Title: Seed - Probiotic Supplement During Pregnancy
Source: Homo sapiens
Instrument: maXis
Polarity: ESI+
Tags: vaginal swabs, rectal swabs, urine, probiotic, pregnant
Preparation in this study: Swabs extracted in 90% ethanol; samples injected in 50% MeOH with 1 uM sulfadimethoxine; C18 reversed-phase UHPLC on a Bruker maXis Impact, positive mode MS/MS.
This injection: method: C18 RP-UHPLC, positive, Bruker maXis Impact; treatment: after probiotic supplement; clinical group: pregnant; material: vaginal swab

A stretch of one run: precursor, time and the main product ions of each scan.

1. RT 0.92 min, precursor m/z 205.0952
[91.052,9]
[105.067,2]
[115.052,19]
[116.056,4]
[117.061,10]
[118.063,92]
[119.067,7]
[130.064,15]
[132.078,28]
[142.063,20]
[143.070,46]
[144.079,45]
[145.081,6]
[146.058,100]
[147.062,10]
[155.058,3]
[159.089,16]
[160.074,2]
[170.058,20]
[188.069,12]

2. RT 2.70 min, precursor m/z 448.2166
[86.093,7]
[120.078,8]
[129.102,15]
[130.086,5]
[135.001,5]
[150.064,8]
[165.052,5]
[167.092,17]
[178.060,16]
[195.089,18]
[231.053,5]
[286.137,7]
[294.178,7]
[296.122,7]
[391.193,100]
[392.197,9]
[394.133,6]
[407.176,8]

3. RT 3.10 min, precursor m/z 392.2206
[86.093,21]
[129.099,9]
[136.075,7]
[141.101,12]
[169.132,30]
[180.100,100]
[181.105,9]
[187.105,14]
[197.126,15]
[215.137,50]
[216.139,11]
[233.078,6]
[233.132,10]
[243.129,7]
[244.099,6]
[246.094,5]
[261.124,8]
[279.136,34]
[282.216,8]
[328.220,12]

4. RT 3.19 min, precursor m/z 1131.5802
[136.073,4]
[244.126,12]
[257.121,3]
[323.171,3]
[341.180,51]
[342.183,14]
[380.139,4]
[438.232,100]
[439.233,27]
[440.226,6]
[606.336,6]
[750.381,6]
[751.380,4]
[878.456,4]
[1006.541,5]
[1075.581,7]
[1076.076,12]
[1076.570,7]
[1077.082,5]

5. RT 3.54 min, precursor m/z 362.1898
[105.025,12]
[209.047,11]
[245.063,20]
[362.190,100]

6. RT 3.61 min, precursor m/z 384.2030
[129.100,12]
[225.103,10]
[384.202,100]

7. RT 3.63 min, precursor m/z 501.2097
[70.065,6]
[110.069,6]
[129.099,9]
[470.245,11]
[470.751,5]
[499.193,11]
[501.209,100]

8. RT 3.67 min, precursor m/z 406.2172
[233.069,6]
[406.215,100]

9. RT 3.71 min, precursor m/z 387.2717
[160.987,2]
[178.118,20]
[179.121,3]
[205.129,100]
[206.131,10]
[267.046,3]

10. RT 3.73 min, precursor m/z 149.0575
[77.037,29]
[81.031,2]
[95.047,4]
[105.032,100]
[106.035,8]
[149.058,19]

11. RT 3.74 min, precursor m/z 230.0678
[77.037,7]
[100.989,8]
[105.031,66]
[106.034,8]
[116.999,7]
[145.015,9]
[147.981,13]
[149.058,27]
[160.989,100]
[161.992,6]
[163.026,3]
[164.984,2]
[165.992,9]
[178.999,57]
[180.002,4]
[184.001,3]
[197.011,31]
[215.021,8]

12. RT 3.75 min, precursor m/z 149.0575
[77.037,40]
[78.041,3]
[95.046,4]
[105.031,100]
[106.035,9]
[149.057,15]

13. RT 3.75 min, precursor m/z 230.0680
[77.038,10]
[100.987,4]
[105.031,100]
[106.035,8]
[117.000,6]
[118.998,3]
[145.017,12]
[147.980,15]
[149.057,41]
[150.060,5]
[160.988,96]
[161.990,6]
[164.978,2]
[165.991,7]
[178.999,48]
[180.002,5]
[182.989,2]
[197.009,27]
[198.010,3]
[215.020,4]

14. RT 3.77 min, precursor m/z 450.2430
[133.084,2]
[233.076,2]
[447.236,4]
[447.729,3]
[450.241,100]

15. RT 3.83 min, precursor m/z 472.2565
[89.058,4]
[233.069,5]
[265.137,4]
[469.751,5]
[470.263,2]
[472.255,100]

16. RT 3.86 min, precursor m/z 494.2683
[89.059,1]
[133.085,1]
[177.111,1]
[205.092,1]
[233.075,1]
[262.126,1]
[491.262,2]
[491.762,1]
[492.260,1]
[494.269,100]

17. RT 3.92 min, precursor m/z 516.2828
[103.038,1]
[109.098,1]
[129.101,1]
[135.115,3]
[137.093,2]
[175.145,3]
[193.156,3]
[211.167,5]
[277.103,1]
[333.062,2]
[513.268,3]
[513.777,1]
[516.282,100]

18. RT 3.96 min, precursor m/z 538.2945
[133.083,2]
[535.289,1]
[536.285,3]
[538.295,100]

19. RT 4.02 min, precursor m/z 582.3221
[81.069,1]
[89.057,1]
[129.101,1]
[133.083,1]
[144.076,1]
[177.113,1]
[365.133,1]
[366.147,1]
[579.316,2]
[579.813,1]
[582.322,100]

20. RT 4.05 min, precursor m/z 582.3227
[80.052,8]
[86.093,6]
[89.058,17]
[110.070,6]
[124.078,6]
[133.083,33]
[146.093,9]
[177.110,10]
[582.324,100]

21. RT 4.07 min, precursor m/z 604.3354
[89.059,2]
[177.112,2]
[337.115,2]
[601.333,1]
[601.837,2]
[604.335,100]

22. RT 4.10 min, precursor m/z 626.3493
[331.956,2]
[393.973,2]
[415.971,2]
[477.985,3]
[478.996,5]
[540.007,2]
[541.008,9]
[542.008,3]
[559.020,5]
[622.029,3]
[623.032,100]
[624.033,27]
[626.348,61]

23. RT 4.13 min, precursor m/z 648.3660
[133.086,1]
[177.110,2]
[333.167,1]
[337.106,7]
[645.343,1]
[645.859,1]
[648.366,100]

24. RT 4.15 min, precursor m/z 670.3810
[86.097,1]
[133.088,1]
[144.075,1]
[157.101,1]
[337.113,1]
[622.028,1]
[667.366,3]
[670.381,100]

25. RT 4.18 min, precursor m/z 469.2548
[89.059,17]
[133.080,13]
[147.115,13]
[157.099,13]
[214.167,18]
[233.083,15]
[241.192,15]
[319.235,21]
[337.252,27]
[412.282,44]
[467.257,29]
[469.255,100]

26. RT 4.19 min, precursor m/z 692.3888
[70.064,2]
[131.081,2]
[133.083,2]
[307.155,2]
[689.378,4]
[692.388,100]

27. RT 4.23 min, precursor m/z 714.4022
[129.101,9]
[133.082,8]
[227.101,6]
[714.404,100]

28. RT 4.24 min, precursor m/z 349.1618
[167.074,8]
[211.058,6]
[247.090,8]
[261.107,10]
[347.180,7]
[349.161,100]

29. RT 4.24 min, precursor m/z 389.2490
[181.048,5]
[217.081,16]
[235.095,4]
[247.078,5]
[277.312,4]
[387.229,6]
[389.250,100]

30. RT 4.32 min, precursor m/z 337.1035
[234.978,4]
[335.181,100]
[337.104,26]
